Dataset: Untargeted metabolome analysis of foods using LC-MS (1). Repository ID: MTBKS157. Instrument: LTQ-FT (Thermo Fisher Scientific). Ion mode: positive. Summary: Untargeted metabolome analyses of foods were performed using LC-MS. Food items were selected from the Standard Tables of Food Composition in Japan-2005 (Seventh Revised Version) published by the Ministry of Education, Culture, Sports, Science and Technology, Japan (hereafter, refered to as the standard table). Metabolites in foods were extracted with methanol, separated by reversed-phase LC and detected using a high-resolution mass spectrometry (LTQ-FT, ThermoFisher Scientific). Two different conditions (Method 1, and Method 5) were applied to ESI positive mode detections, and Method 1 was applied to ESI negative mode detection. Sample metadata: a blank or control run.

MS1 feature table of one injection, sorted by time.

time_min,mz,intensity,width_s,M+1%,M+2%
68.07,502.194,2.8e3,28,-,-
68.13,552.443,4.6e3,16,-,-
68.16,613.810,5.9e3,9,-,-
68.16,249.206,3.7e3,76,-,-
68.16,311.221,2.6e3,36,-,-
68.18,552.409,4.2e3,16,-,-
68.18,460.345,3.0e3,30,-,-
68.18,1104.796,2.7e3,26,-,-
68.21,690.537,5.6e3,12,-,-
68.27,789.154,4.8e3,19,-,-
68.27,394.586,3.9e3,21,-,-
68.27,355.230,3.8e3,15,-,-
68.27,376.287,2.8e3,38,-,-
68.30,343.266,4.6e3,25,-,-
68.30,341.250,4.3e3,38,-,-
68.30,920.676,2.9e3,17,-,-
68.36,552.421,5.4e3,22,-,-
68.38,359.261,3.9e3,175,-,-
68.41,789.141,4.9e3,10,-,-
68.41,552.407,4.7e3,8,-,-
68.41,424.934,3.8e3,8,-,-
68.41,404.282,2.5e3,20,-,-
68.44,346.258,4.3e3,42,31,-
68.44,392.287,3.3e3,7,-,-
68.44,360.238,3.1e3,31,30,-
68.44,327.271,2.9e3,53,-,-
68.47,355.230,4.3e3,76,-,-
68.49,413.233,2.5e3,55,-,-
68.52,373.240,3.5e3,27,-,-
68.55,552.440,4.5e3,10,-,-
68.55,424.944,2.9e3,18,-,-
68.60,199.987,4.8e3,10,-,-
68.60,394.598,4.1e3,38,-,-
68.60,424.951,3.9e3,7,-,-
68.60,1381.015,3.7e3,27,-,-
68.60,512.272,3.1e3,7,-,-
68.60,502.212,3.1e3,22,-,-
68.60,1104.829,2.9e3,12,-,-
68.66,789.143,4.7e3,12,-,-
68.66,424.936,3.3e3,10,-,-
68.66,920.671,2.5e3,13,-,-
68.69,343.266,4.6e3,28,-,-
68.69,396.259,2.6e3,91,-,-
68.69,297.242,2.5e3,15,-,-
68.69,392.287,2.5e3,13,-,-
68.71,424.963,3.5e3,10,-,-
68.74,392.264,3.1e3,31,-,-
68.77,422.256,2.8e3,53,-,-
68.80,789.175,4.9e3,26,-,-
68.80,552.430,4.8e3,21,-,-
68.80,424.949,4.2e3,12,-,-
68.80,460.361,2.8e3,14,-,-
68.80,502.210,2.6e3,21,-,-
68.80,297.242,2.6e3,14,-,-
68.83,373.240,3.8e3,41,-,-
68.83,440.267,3.6e3,105,-,-
68.86,341.250,4.6e3,48,22,-
68.86,424.965,3.3e3,16,-,-
68.89,343.266,5.4e3,13,-,-
68.92,426.288,5.1e3,66,-,-
68.92,390.266,3.2e3,9,-,-
68.92,249.206,3.2e3,122,-,-
68.97,424.954,3.7e3,20,-,-
69.00,613.782,3.4e3,13,-,-
69.00,920.676,2.9e3,15,-,-
69.00,552.409,2.8e3,11,-,-
69.10,789.198,4.8e3,15,-,-
69.10,357.245,3.9e3,125,-,-
69.13,424.959,3.7e3,12,-,-
69.17,789.160,5.3e3,26,-,-
69.17,343.266,4.7e3,44,30,-
69.17,424.941,3.9e3,27,-,-
69.17,460.354,3.0e3,28,-,-
69.17,376.287,2.5e3,47,-,-
69.20,552.421,4.6e3,32,-,-
69.20,394.592,4.3e3,38,-,-
69.23,392.287,3.2e3,15,-,-
69.23,404.282,2.6e3,28,-,-
69.26,1381.011,3.7e3,17,-,-
69.26,297.242,2.6e3,30,-,-
69.29,424.948,3.8e3,15,-,-
69.29,394.596,3.5e3,19,-,-
69.29,920.696,2.9e3,21,-,-
69.29,502.211,2.7e3,17,-,-
69.29,460.361,2.6e3,11,-,-
69.42,378.248,5.9e3,172,-,-
69.42,422.293,3.3e3,75,-,-
69.42,311.221,3.2e3,24,-,-
69.45,552.437,4.6e3,41,-,-
69.45,789.189,3.5e3,11,-,-
69.45,424.955,3.2e3,7,-,-
69.48,613.827,4.8e3,13,-,-
69.48,360.238,3.2e3,63,-,-
69.48,413.233,2.6e3,54,-,-
69.54,789.232,4.5e3,7,-,-
69.54,390.267,3.8e3,43,-,-
69.54,424.975,3.5e3,13,-,-
69.57,552.464,4.4e3,14,-,-
69.57,613.866,3.6e3,11,-,-
69.57,394.621,3.3e3,11,-,-
69.60,552.454,4.5e3,7,-,-
69.60,394.614,3.5e3,15,-,-
69.60,392.287,3.1e3,45,-,-
69.60,502.233,2.6e3,7,-,-
69.63,346.258,4.7e3,81,-,-
69.63,373.240,3.6e3,14,31,-
69.69,360.274,2.7e3,25,-,-
69.72,552.446,5.0e3,14,-,-
69.72,424.962,4.3e3,14,-,-
69.72,394.610,4.0e3,13,-,-
69.72,327.271,3.1e3,48,24,-
69.72,502.225,2.9e3,13,-,-
69.72,297.242,2.5e3,27,-,-
69.78,394.599,3.4e3,18,-,-
69.81,341.250,5.1e3,34,31,-
69.81,613.805,2.7e3,14,-,-
69.81,325.210,2.7e3,27,-,-
69.87,311.221,3.4e3,18,-,-
69.87,424.953,3.3e3,21,-,-
69.90,297.242,3.0e3,14,-,-
69.93,355.230,4.1e3,21,-,-
69.93,920.711,2.5e3,16,-,-
69.96,552.427,4.0e3,16,-,-
69.96,394.593,3.3e3,9,-,-
69.99,613.795,2.9e3,25,-,-
69.99,378.285,2.7e3,25,-,-
69.99,690.516,2.6e3,10,-,-
70.04,327.271,3.2e3,18,-,-
70.04,376.287,2.9e3,43,-,-
70.04,422.257,2.7e3,41,-,-
70.07,789.205,4.8e3,12,-,-
70.07,343.266,4.7e3,37,-,-
70.07,552.455,4.5e3,9,-,-
70.07,394.608,3.6e3,25,-,-
70.07,392.264,3.0e3,60,-,-
70.07,920.732,2.7e3,9,-,-
70.07,1104.870,2.5e3,11,-,-
70.07,460.379,2.5e3,13,-,-
70.07,502.231,2.5e3,9,-,-
70.14,360.238,3.0e3,65,20,-
70.14,413.233,2.8e3,89,-,-
70.14,311.221,2.7e3,18,-,-
70.19,396.259,2.6e3,27,-,-
70.22,789.193,4.8e3,23,-,-
70.22,424.960,4.0e3,27,-,-
70.22,460.372,2.9e3,21,-,-
70.22,1104.852,2.7e3,11,-,-
70.25,394.612,2.8e3,21,-,-
70.25,920.720,2.6e3,11,-,-
70.28,1381.044,3.7e3,11,-,-
70.28,440.267,3.6e3,112,32,-
70.28,392.287,3.1e3,16,-,-
70.31,426.288,5.3e3,225,-,-
70.34,327.271,2.8e3,12,-,-
70.34,360.274,2.5e3,43,-,-
70.37,552.433,4.6e3,28,-,-
70.37,920.700,2.8e3,18,-,-
70.40,346.258,4.8e3,21,-,-
70.40,613.789,4.1e3,7,-,-
70.40,373.240,3.9e3,46,-,-
70.40,690.513,3.6e3,7,-,-
70.40,311.221,3.4e3,9,-,-
70.40,392.287,3.2e3,11,-,-
70.40,404.282,2.9e3,63,-,-
70.40,424.939,2.6e3,9,-,-
70.40,360.238,2.6e3,9,-,-
70.43,355.230,5.1e3,120,-,-
70.43,424.948,4.9e3,29,-,-
70.43,394.595,4.6e3,12,-,-
70.43,228.195,3.1e3,23,-,-
70.43,502.213,2.8e3,25,-,-
70.43,394.298,2.8e3,179,-,-
70.46,552.424,5.4e3,11,-,-
70.46,460.357,3.3e3,14,-,-
70.46,502.206,3.2e3,20,-,-
70.52,360.238,3.4e3,15,-,-
70.52,311.221,3.4e3,23,-,-
70.52,424.967,3.3e3,7,-,-
70.55,228.196,5.1e3,30,-,-
70.55,424.952,4.3e3,11,-,-
70.55,394.599,4.1e3,7,-,-
70.55,460.365,3.1e3,9,-,-
70.58,613.804,5.6e3,7,-,-
70.58,690.526,5.5e3,11,-,-
70.58,390.267,5.4e3,108,-,-
70.61,327.271,3.3e3,14,-,-
70.67,311.221,3.8e3,9,-,-
70.67,424.960,3.4e3,13,-,-
70.67,392.287,2.9e3,19,-,-
70.70,424.970,3.4e3,39,-,-
70.73,404.282,3.7e3,58,-,-
70.77,198.185,2.9e3,66,-,-
70.80,552.450,4.6e3,14,-,-
70.80,357.245,3.1e3,18,-,-
70.80,920.734,3.0e3,36,-,-
70.80,502.234,2.8e3,23,-,-
70.80,325.210,2.5e3,10,-,-
70.83,394.612,3.9e3,47,-,-
70.83,424.965,3.8e3,39,-,-
70.83,1381.071,3.7e3,22,-,-
70.90,789.216,4.5e3,15,-,-
70.90,373.240,4.0e3,43,-,-
70.93,613.882,5.0e3,8,-,-
70.93,392.287,3.3e3,10,-,-
70.93,613.855,2.8e3,12,-,-
70.96,690.567,6.2e3,13,-,-
70.96,613.840,6.0e3,15,-,-
70.96,424.974,2.9e3,10,-,-
70.99,394.618,2.7e3,10,-,-
70.99,422.295,2.6e3,9,-,-
71.06,327.271,4.0e3,18,-,-
71.06,460.371,2.9e3,30,-,-
71.06,360.274,2.7e3,60,-,-
71.09,552.431,3.2e3,10,-,-
71.09,394.597,3.2e3,6,-,-
71.09,413.233,2.5e3,20,-,-
71.12,297.242,3.4e3,12,-,-
71.16,378.285,3.2e3,41,-,-
71.16,266.232,2.5e3,26,-,-
71.19,311.221,3.9e3,24,-,-
71.19,357.245,2.9e3,28,-,-
71.23,346.258,5.7e3,54,-,-
71.26,249.206,3.9e3,43,-,-
71.29,376.287,3.4e3,89,-,-
71.33,552.458,4.6e3,16,-,-
71.33,502.238,2.5e3,12,-,-
71.36,392.287,3.3e3,48,-,-
71.39,325.210,2.6e3,28,-,-
71.39,502.221,2.6e3,30,-,-
71.42,789.192,5.2e3,10,-,-
71.42,552.444,4.6e3,10,-,-
71.42,424.960,4.0e3,12,-,-
71.42,394.607,4.0e3,37,-,-
71.46,360.238,3.4e3,24,-,-
71.49,357.245,3.1e3,17,-,-
71.52,552.423,4.6e3,15,-,-
71.52,424.943,3.6e3,11,-,-
71.52,502.205,2.5e3,11,-,-
71.55,789.154,4.4e3,13,-,-
71.55,394.588,3.6e3,8,-,-
71.55,424.937,3.0e3,13,-,-
71.58,394.593,3.3e3,11,-,-
71.58,1104.818,2.8e3,13,-,-
71.65,249.206,4.5e3,9,-,-
71.65,422.296,2.6e3,9,-,-
71.68,297.242,3.3e3,42,-,-
71.68,404.282,2.6e3,20,-,-
71.68,360.238,2.5e3,35,-,-
71.71,311.221,4.7e3,22,28,-
71.71,376.287,3.5e3,35,-,-
71.80,920.727,3.0e3,18,-,-
71.83,502.215,2.6e3,24,-,-
71.86,378.285,3.4e3,35,-,-
71.86,392.287,2.8e3,9,-,-
71.89,327.271,4.0e3,20,-,-
71.89,424.954,3.7e3,41,-,-
71.89,394.598,3.3e3,14,-,-
71.89,266.231,2.6e3,11,-,-
71.92,789.189,5.0e3,22,-,-
71.92,552.437,4.7e3,35,-,-
71.95,394.602,3.4e3,31,-,-
71.95,387.219,2.6e3,33,-,-
71.98,341.250,6.2e3,172,-,-
71.98,424.972,4.1e3,7,-,-
71.98,502.239,2.6e3,9,-,-
72.01,392.287,3.0e3,27,-,-
72.01,283.263,2.6e3,35,-,-
72.04,613.809,6.0e3,9,-,-
72.04,357.245,3.3e3,22,32,-
72.04,424.944,2.7e3,7,-,-
72.07,373.240,4.4e3,35,-,-
72.10,311.221,4.2e3,15,-,-
72.13,425.136,6.1e3,24,22,-
72.13,410.165,3.0e3,24,-,-
72.17,387.174,3.6e3,13,29,-
72.19,404.200,6.1e3,22,-,-
72.19,795.334,5.7e3,16,47,-
72.19,552.458,4.8e3,7,-,-
72.19,424.970,3.7e3,7,-,-
72.19,418.215,3.0e3,28,-,-
72.19,750.442,2.9e3,22,48,-
72.22,790.348,4.0e3,16,41,-
72.22,297.242,3.4e3,24,-,-
72.25,502.222,3.0e3,11,-,-
72.28,387.174,3.3e3,7,32,-
72.35,613.808,5.9e3,15,-,-
72.35,266.233,5.3e3,21,-,-
72.35,390.267,2.7e3,9,-,-
72.41,552.440,4.8e3,32,-,-
72.41,297.242,3.2e3,8,-,-
72.44,357.245,3.3e3,24,28,-
72.47,327.271,4.4e3,34,31,-
72.51,422.293,3.2e3,30,27,-
72.51,789.207,2.9e3,13,-,-
72.54,460.372,3.1e3,26,-,-
72.57,359.261,4.7e3,169,-,-
72.57,440.267,4.1e3,40,-,-
72.57,378.284,4.0e3,45,-,-
72.60,378.248,4.3e3,51,-,-
72.60,376.287,2.8e3,31,-,-
72.63,311.221,4.5e3,46,-,-
72.63,424.948,4.0e3,13,-,-
72.63,360.274,3.0e3,32,-,-
72.63,360.238,2.6e3,31,-,-
72.66,422.256,2.8e3,11,-,-
72.66,392.287,2.7e3,27,-,-
72.69,390.267,2.8e3,32,33,97
72.76,357.245,3.4e3,25,-,-
72.82,253.076,5.7e3,34,-,-
72.86,395.222,3.2e3,6,-,-
72.86,413.232,3.1e3,31,-,-
72.86,424.969,2.9e3,13,-,-
72.89,517.344,5.1e3,9,-,-
72.91,373.239,4.7e3,14,-,-
72.91,481.562,3.6e3,9,-,-
72.94,355.230,5.4e3,51,-,-
72.98,450.784,5.7e3,11,-,-
72.98,327.271,3.8e3,11,-,-
73.01,413.233,4.5e3,12,-,-
73.04,253.095,4.7e3,24,-,-
73.04,777.187,4.4e3,7,-,-
73.06,857.161,5.0e3,15,-,-
73.06,254.303,4.2e3,10,-,-
73.06,505.173,3.8e3,18,-,-
73.15,255.530,4.7e3,12,-,-
73.15,180.287,4.6e3,13,-,-
73.15,253.099,4.3e3,26,-,-
73.17,251.876,5.5e3,26,-,-
73.20,253.073,4.8e3,29,-,-
73.20,253.105,4.6e3,21,-,-
73.23,255.532,5.4e3,24,-,-
73.23,256.093,5.2e3,28,-,-
73.23,253.069,5.1e3,16,-,-
73.26,431.242,5.5e3,18,-,-
73.29,841.194,6.1e3,13,-,-
73.29,422.298,6.1e3,11,-,-
73.29,846.144,4.5e3,16,-,-
73.31,422.293,4.5e3,9,-,-
73.31,253.107,3.6e3,18,-,-
73.34,690.606,4.5e3,8,-,-
73.34,311.221,3.8e3,11,-,-
73.37,297.242,2.7e3,8,-,-
73.44,346.258,4.4e3,18,-,-
73.44,392.287,3.1e3,29,-,-
73.47,426.287,3.4e3,9,-,-
73.50,394.587,6.0e3,20,-,-
73.50,368.283,3.0e3,18,-,-
73.52,1380.995,5.9e3,21,-,-
73.52,460.355,4.2e3,18,-,-
73.55,394.581,5.0e3,25,-,-
73.55,249.206,3.5e3,53,-,-
73.55,368.277,2.7e3,45,-,-
73.58,373.240,4.5e3,29,-,-
73.58,255.093,4.2e3,18,-,-
73.58,378.284,3.6e3,9,-,-
73.62,327.271,3.9e3,18,-,-
73.62,297.242,3.7e3,16,-,-
73.65,311.221,5.4e3,18,-,-
73.77,327.271,4.0e3,13,-,-
73.83,359.261,5.3e3,55,-,-
73.83,552.405,4.0e3,30,-,-
73.83,440.267,4.0e3,22,-,-
73.83,295.226,2.5e3,21,-,-
73.86,311.221,5.5e3,15,-,-
73.86,789.143,5.2e3,27,-,-
73.86,424.925,2.8e3,13,-,-
73.86,552.397,2.7e3,13,-,-
73.92,394.298,2.5e3,37,-,-
73.95,394.582,3.8e3,25,-,-
74.01,327.271,4.9e3,8,-,-
74.01,297.242,4.0e3,19,-,-
74.01,357.245,3.0e3,32,-,-
74.05,311.221,5.5e3,16,-,-
74.05,392.287,2.6e3,17,-,-
74.08,440.267,3.7e3,17,-,-
74.08,920.659,2.7e3,12,-,-
74.11,378.248,4.4e3,37,-,-
74.14,378.285,5.0e3,79,19,-
74.21,355.230,4.6e3,41,23,-
74.21,1381.011,4.1e3,28,-,-
74.21,394.298,2.8e3,13,-,-
74.24,327.271,4.3e3,13,-,-
74.24,357.245,3.3e3,13,-,-
74.24,422.256,2.8e3,54,-,-
74.24,283.263,2.5e3,51,-,-
74.24,390.267,2.5e3,50,-,-
74.27,789.177,5.2e3,11,-,-
74.27,552.442,2.6e3,22,-,-
74.30,394.595,4.0e3,22,-,-
74.30,440.267,3.2e3,17,-,-
74.33,297.242,3.9e3,16,-,-
74.33,392.286,2.7e3,13,-,-
74.36,359.261,4.6e3,26,-,-
74.36,424.953,3.4e3,18,-,-
74.36,422.293,3.0e3,30,-,-
74.39,552.435,5.0e3,20,-,-
74.39,394.603,3.9e3,20,-,-
74.39,357.245,3.7e3,18,-,-
74.39,460.367,2.9e3,20,-,-
74.39,502.218,2.9e3,15,-,-
